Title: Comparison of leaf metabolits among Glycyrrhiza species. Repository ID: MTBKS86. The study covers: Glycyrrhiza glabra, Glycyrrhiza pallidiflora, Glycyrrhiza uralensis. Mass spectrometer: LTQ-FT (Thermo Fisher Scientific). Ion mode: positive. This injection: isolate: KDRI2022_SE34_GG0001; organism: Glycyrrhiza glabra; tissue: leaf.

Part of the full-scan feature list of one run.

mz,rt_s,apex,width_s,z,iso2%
378.025,2186,4.3e4,105,-,-
634.216,2186,2.9e4,9,-,-
768.272,2188,9.8e4,11,1,-
751.246,2188,9.3e4,11,1,-
773.227,2188,3.5e4,21,1,-
989.497,2188,2.8e4,9,-,-
1075.570,2190,3.3e4,9,-,-
527.228,2192,9.6e4,9,-,-
487.238,2192,7.3e4,8,1,-
505.248,2192,6.4e4,9,-,-
859.229,2192,5.1e4,9,1,-
837.199,2192,4.9e4,8,-,-
837.229,2192,4.4e4,8,1,-
854.255,2192,4.1e4,8,-,-
779.241,2192,3.9e4,7,-,-
263.623,2192,3.8e4,9,-,-
854.224,2192,3.7e4,8,-,-
392.192,2192,3.3e4,9,-,-
469.354,2192,3.2e4,107,-,-
252.632,2192,3.0e4,11,-,-
469.244,2192,2.8e4,9,-,-
522.284,2192,2.7e4,9,-,-
571.181,2192,2.7e4,8,-,-
263.618,2192,2.7e4,8,-,-
585.288,2192,2.5e4,8,-,-
605.187,2194,9.7e4,9,-,-
308.001,2194,6.4e4,31,-,-
718.301,2194,5.2e4,9,-,-
611.304,2194,4.8e4,7,-,-
377.042,2194,4.6e4,33,-,-
606.349,2194,3.2e4,7,-,-
784.267,2194,3.2e4,7,-,-
441.173,2194,3.0e4,12,-,-
436.218,2194,3.0e4,9,-,-
561.124,2196,6.9e4,7,-,-
419.134,2196,6.5e4,8,-,-
733.235,2197,6.4e4,10,1,-
577.228,2199,9.0e4,17,1,-
761.264,2199,7.9e4,8,1,-
739.282,2199,4.6e4,8,-,-
756.271,2199,3.5e4,14,-,-
756.294,2199,3.5e4,14,1,-
1105.544,2199,3.3e4,8,-,-
271.188,2199,2.7e4,18,-,-
973.478,2201,9.5e4,8,1,21
995.485,2201,6.7e4,8,1,-
380.032,2201,6.6e4,27,-,-
819.236,2204,6.1e4,8,-,-
1075.570,2204,4.8e4,6,1,-
1118.724,2204,3.3e4,104,-,-
450.234,2204,2.9e4,10,-,-
875.391,2206,9.1e4,7,1,-
235.177,2206,8.0e4,37,-,-
870.435,2206,7.1e4,7,1,-
732.281,2206,6.4e4,9,-,-
547.125,2206,6.1e4,7,1,-
859.228,2206,5.7e4,9,-,-
376.029,2206,5.4e4,440,-,-
732.304,2206,4.7e4,5,-,-
503.119,2206,4.6e4,11,-,-
837.199,2206,3.9e4,9,-,-
571.181,2206,2.9e4,11,-,-
1008.459,2206,2.8e4,11,1,-
853.242,2207,9.0e4,8,1,25
308.001,2207,6.2e4,15,-,-
870.268,2207,4.7e4,8,1,-
987.482,2207,3.8e4,6,-,-
837.229,2207,3.4e4,8,-,-
835.398,2207,3.2e4,7,-,-
412.629,2207,3.2e4,7,-,-
902.461,2207,2.9e4,19,1,-
817.387,2207,2.8e4,7,-,-
825.237,2209,1.1e5,9,1,10
825.266,2209,1.0e5,9,-,-
847.248,2209,7.4e4,9,1,-
847.217,2209,6.6e4,7,1,-
258.562,2209,6.3e4,6,2,-
421.142,2209,5.2e4,9,-,-
1055.246,2209,3.2e4,6,-,-
539.116,2210,1.3e5,9,1,-
1033.263,2210,1.2e5,7,1,-
1125.409,2210,7.3e4,9,1,-
258.563,2210,7.0e4,9,2,-
258.567,2210,6.8e4,7,2,-
258.566,2210,3.8e4,7,-,-
258.569,2210,3.4e4,7,-,-
907.416,2210,2.7e4,17,-,-
421.149,2213,1.3e5,9,1,-
639.165,2213,4.8e4,8,1,-
661.174,2213,4.1e4,8,-,-
417.106,2213,3.9e4,9,-,-
1055.399,2215,4.5e4,6,-,-
538.192,2215,2.6e4,12,-,-
817.257,2217,8.6e4,8,-,-
834.283,2217,7.2e4,8,1,-
1141.398,2217,5.5e4,5,1,-
1159.429,2217,2.9e4,7,-,-
702.294,2218,1.1e5,9,1,-
716.286,2218,4.7e4,10,1,-
614.311,2218,4.0e4,9,-,-
